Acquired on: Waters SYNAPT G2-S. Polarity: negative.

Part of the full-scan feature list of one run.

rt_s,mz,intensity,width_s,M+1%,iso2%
366,1062.5258,2.4e2,2,-,-
366,276.0000,2.0e2,6,-,-
366,470.2635,1.8e2,3,-,-
367,985.0055,2.5e2,4,-,-
367,408.8194,2.2e2,2,-,-
367,1037.0376,5.1e2,1,133,-
367,238.9316,2.9e2,10,-,-
367,184.9503,2.8e2,12,-,-
367,595.3531,1.8e2,2,-,-
367,964.0828,6.6e2,9,-,-
367,884.0716,4.5e2,5,-,-
367,787.1553,4.0e2,12,-,-
367,358.8726,3.6e2,9,-,-
367,1024.4950,3.3e2,8,118,-
367,296.6157,2.1e2,5,-,-
367,886.0704,1.9e2,4,-,-
368,392.5765,4.5e2,8,-,-
368,186.9385,3.8e2,10,-,-
368,349.1493,3.2e2,4,-,-
368,368.8924,2.3e2,3,-,-
368,257.0613,2.1e2,4,-,-
368,152.9048,1.8e2,3,-,-
369,633.2002,4.4e2,7,-,-
369,251.0967,3.4e2,13,-,-
369,684.1364,2.3e2,10,-,-
369,514.8888,2.3e2,6,-,-
369,515.2813,2.2e2,6,-,-
369,316.8949,1.2e2,3,-,-
370,158.1184,6.4e2,5,-,-
370,738.3434,2.5e2,5,-,-
371,322.9131,4.2e2,4,-,-
371,695.7685,3.1e2,7,-,-
371,506.5896,3.0e2,5,-,-
371,484.0455,1.9e2,10,-,-
371,662.1451,1.8e2,4,-,-
371,285.0973,5.2e2,3,-,-
371,226.1054,4.7e2,5,-,-
371,324.1202,4.3e2,2,-,-
371,1057.1517,3.6e2,8,-,-
371,137.0240,3.1e2,4,-,-
